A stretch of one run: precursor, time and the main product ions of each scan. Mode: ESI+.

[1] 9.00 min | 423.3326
peak_mz: 141.8478 149.0957 180.1095 189.1618 209.1047 288.9172 291.1816 295.1938 296.2153 313.2046 315.2141 324.0728 331.2136 336.2104 344.8731 358.1547 359.2138 383.1496
Height: 31 34 33 37 31 53 36 36 32 100 33 38 51 35 31 33 34 34

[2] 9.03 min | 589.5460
peak_mz: 172.0408 251.9982 295.1938 302.0565 305.1738 305.2061 306.2779 307.2805 311.2456 315.8475 325.2424 389.7184 423.3752 451.2112 491.2690 545.2839 579.5995 587.3926
Height: 8 9 13 8 9 11 100 34 8 8 8 8 11 13 8 8 8 10

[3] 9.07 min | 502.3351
peak_mz: 90.9758 184.8894 226.9536 245.1553 252.8769 337.1520 362.9388 371.1776 380.1798 390.3507 400.7715 421.2320 423.0432 437.1796 438.3353 465.3447 483.3613 500.2754
Height: 38 40 84 41 41 56 44 50 37 45 37 40 38 55 43 38 40 100

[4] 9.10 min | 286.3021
peak_mz: 53.0356 108.0873 130.1224 179.0642 186.0899 220.9362 245.8879 247.8922 251.2496 275.1665 283.9200 284.2939 284.3350
Height: 9 7 8 7 6 12 6 6 9 9 7 100 14

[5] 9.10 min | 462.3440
peak_mz: 97.1000 130.9955 168.0671 169.0700 209.0760 361.2875 363.2874 369.2782 387.2663 420.7050 424.3291 427.3556 439.8195 440.8133 441.3399 442.3773 445.3624 460.7886
Height: 46 43 100 45 45 52 48 45 43 51 61 47 46 41 42 43 75 84

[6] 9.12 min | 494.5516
peak_mz: 93.0931 98.9740 109.1036 179.1034 226.9518 251.1208 270.3130 309.1462 325.2245 325.2496 332.1478 351.2110 456.0388 458.3919 459.2998 461.3150 479.3408 492.3459
Height: 59 71 54 76 100 63 76 68 63 59 76 59 61 63 57 71 64 75

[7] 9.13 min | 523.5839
peak_mz: 137.1313 167.9466 177.1153 211.1041 216.9088 240.1093 256.1790 270.3136 277.0883 283.1130 358.7583 366.2183 383.6726 443.9742 468.3598 487.3426 520.3135 521.3425
Height: 64 71 55 69 52 71 58 100 73 58 78 56 58 56 56 64 68 69

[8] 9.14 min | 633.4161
peak_mz: 226.9529 244.9184 262.1145 291.1933 335.1395 339.2268 340.2303 341.2345 347.2148 362.9224 419.2289 430.9115 433.2515 531.3305 532.3308 533.3483 628.4753 631.4366
Height: 4 3 3 5 6 100 25 8 6 5 6 5 4 32 10 3 3 5

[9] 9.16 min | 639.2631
peak_mz: 263.0884 347.1573 421.2307 422.2457 433.2297 450.2525 452.2131 465.2281 503.2428 507.2695 533.2610 536.2698 537.2491 552.2679 553.2955 579.2685 581.2623 621.2776
Height: 44 36 80 58 37 43 36 41 72 45 38 44 54 100 40 60 39 53

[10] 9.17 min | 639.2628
peak_mz: 226.9496 343.4075 419.2733 421.2344 451.2170 452.2177 465.2246 466.2338 492.2198 504.2420 507.2723 535.2624 552.2681 553.2764 561.2509 562.2556 579.2600 621.2681
Height: 44 30 31 48 38 61 60 56 33 31 74 100 97 61 46 49 31 49

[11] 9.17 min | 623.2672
peak_mz: 167.0731 223.1066 431.2163 459.2263 477.2313 478.2380 503.2454 518.2358 535.2694 536.2706 545.2515 546.2567 564.2691 565.2798 573.2479 574.2516 577.2829 605.2678
Height: 24 23 24 24 25 26 40 25 32 27 100 65 25 30 27 29 31 34

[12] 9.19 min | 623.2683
peak_mz: 305.2151 459.2267 475.2132 476.2144 477.2235 499.2088 503.2467 514.2343 517.2184 535.2697 545.2556 546.2657 547.2606 563.2715 564.2708 573.2477 574.2516 605.2632
Height: 21 26 23 21 39 30 35 23 23 55 100 45 37 25 73 54 25 70

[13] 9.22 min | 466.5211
peak_mz: 95.0868 149.1321 181.0882 214.2525 232.1310 243.2797 333.2649 345.2293 362.2221 382.6938 399.9108 421.2845 425.2229 430.1366 440.1880 464.1991 464.2462 464.2924
Height: 68 67 67 64 87 70 64 71 67 71 100 65 67 77 65 64 67 74

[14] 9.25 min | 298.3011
peak_mz: 109.1011 180.1706 184.8888 223.0914 224.2402 238.2556 239.0918 239.2365 240.2348 250.9306 253.1009 254.9119 256.2638 257.2645 257.9423 258.2492 277.2512 279.2312
Height: 9 6 8 6 7 9 6 7 7 8 8 9 100 21 6 8 10 6

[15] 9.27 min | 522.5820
peak_mz: 121.0627 165.0265 184.8923 207.0522 263.1172 270.3207 321.8518 340.9190 371.1695 371.2307 377.2670 419.1428 452.1956 457.2538 480.2625 519.3030 519.3405 520.4418
Height: 37 37 36 33 35 39 38 40 36 35 38 38 40 48 100 40 50 31

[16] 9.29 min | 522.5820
peak_mz: 119.0830 149.0716 149.0983 163.1534 184.8975 233.0661 236.0315 248.1274 284.2724 289.2497 301.0334 320.8642 328.0438 340.8792 479.2696 490.2943 520.3399 520.5290
Height: 35 34 38 40 38 34 34 32 38 36 34 63 58 37 100 45 34 38

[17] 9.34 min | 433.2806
peak_mz: 107.0903 133.1039 149.0229 158.9593 182.0563 210.0900 226.9521 235.0936 242.0770 267.2718 301.1436 303.2053 307.1914 336.0244 337.2314 345.8273 352.8719 421.2030
Height: 10 9 11 28 10 10 100 9 11 9 12 12 14 10 14 11 10 12

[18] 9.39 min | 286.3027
peak_mz: 111.1187 173.0131 189.0417 194.9534 217.0406 220.9336 225.1329 233.1635 237.1514 259.1656 260.0955 261.8958 267.2137 268.2975 273.2261 283.9171 284.2949 284.3263
Height: 18 22 18 21 20 22 18 21 22 21 18 19 17 18 20 18 100 25

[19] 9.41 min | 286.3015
peak_mz: 102.0923 135.0510 215.0484 217.1048 218.9883 220.9334 237.1485 238.2131 243.2271 245.0710 247.1658 270.1915 274.3452 277.6909 279.7807 283.0388 284.2928 284.3315
Height: 18 15 18 18 16 40 16 18 30 16 16 16 21 19 18 21 100 28

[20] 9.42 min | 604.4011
peak_mz: 102.9265 106.0736 158.9586 195.2116 206.0856 210.0160 220.9333 223.1602 226.9459 227.9480 228.0247 250.0044 293.2125 296.0476 300.1051 329.2376 517.2014 549.3565
Height: 52 58 51 52 61 57 49 53 86 51 100 80 59 57 57 57 51 59

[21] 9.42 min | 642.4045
peak_mz: 165.1292 166.0946 226.9507 276.2073 328.0940 335.2115 345.2096 367.2732 399.2508 414.0660 457.3009 505.1483 511.1053 556.8164 577.8607 580.2646 600.2728 639.9346
Height: 41 45 42 44 42 48 60 44 58 45 47 47 51 43 46 73 47 100

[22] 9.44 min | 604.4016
peak_mz: 133.9870 177.1361 226.9507 228.0257 250.0048 288.9178 292.1606 318.9349 345.2762 401.2972 412.1650 430.9127 464.2123 470.8040 542.3826 545.2365 564.1895 601.6214
Height: 52 61 61 61 69 55 66 48 56 50 66 51 51 100 53 50 58 70

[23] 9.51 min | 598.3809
peak_mz: 90.9115 214.1541 226.9505 258.1931 265.1817 287.1457 301.1688 305.1360 311.8502 312.3248 320.2593 341.2071 495.5663 562.7081 566.9030 595.3627 596.4102 596.6160
Height: 67 54 57 63 63 100 70 76 57 60 57 63 56 73 63 60 94 63

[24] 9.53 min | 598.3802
peak_mz: 133.0810 177.1123 187.8314 226.9519 244.1809 265.1647 293.2058 472.8574 484.2803 488.1329 545.4412 562.8859 587.9068 589.1669 595.3291 595.9120 596.2984 596.4187
Height: 37 36 31 63 40 34 36 33 38 30 35 34 52 31 39 46 31 100

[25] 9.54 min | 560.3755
peak_mz: 152.1388 219.0149 265.2392 288.9179 307.3150 326.1793 352.9094 379.2335 387.2351 397.2018 417.2632 424.8131 437.1278 525.3661 557.4073 558.3659 558.4425 558.5441
Height: 85 82 98 80 82 85 82 84 84 89 85 82 80 87 96 87 82 100

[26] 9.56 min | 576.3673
peak_mz: 158.9745 166.0866 220.9299 226.9526 249.1622 251.1578 252.1616 307.1749 385.3491 430.9124 442.8688 507.2920 513.3743 565.3992 566.3649 573.3780 573.9073 574.3803
Height: 15 14 22 21 17 17 13 14 15 21 31 15 15 14 18 100 42 59

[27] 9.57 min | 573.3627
peak_mz: 131.0842 166.0661 173.1512 226.9512 230.9226 236.9306 251.1627 252.0668 254.1436 289.9329 402.2338 481.2841 510.0387 541.3439 565.8852 569.3666 570.3785 571.8432
Height: 75 100 68 78 64 76 86 69 63 86 66 64 80 68 71 90 73 69

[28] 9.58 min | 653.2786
peak_mz: 386.1866 447.9063 479.2399 480.2468 507.2695 508.2844 534.2504 537.2530 538.2459 551.2621 561.2477 562.2523 565.2807 566.2875 567.2922 593.2733 620.4016 650.4230
Height: 18 20 22 18 37 19 23 33 20 21 39 22 35 100 44 35 28 32

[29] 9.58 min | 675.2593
peak_mz: 207.0983 226.9522 362.9237 419.1680 462.0543 463.2827 501.2362 513.1836 514.2779 565.2786 566.2856 573.2521 575.2476 584.2344 587.2604 588.2624 589.2668 616.2561
Height: 85 35 40 42 35 36 50 38 44 100 48 51 39 81 45 64 59 36

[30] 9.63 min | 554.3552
peak_mz: 129.9841 158.9738 170.9930 210.1134 214.1507 235.1366 243.1814 273.1503 289.1753 299.1823 336.7511 490.7351 518.3702 543.3688 543.8703 551.3404 551.8920 552.4119
Height: 54 49 49 46 52 53 59 70 58 47 53 56 52 78 60 72 99 100

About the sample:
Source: Cyanobacteria
Instrument: maXis
Preparation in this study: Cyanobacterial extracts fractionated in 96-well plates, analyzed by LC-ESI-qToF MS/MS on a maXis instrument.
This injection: method: LC-ESI-qToF MS/MS, maXis
Project: Cyanobacteria
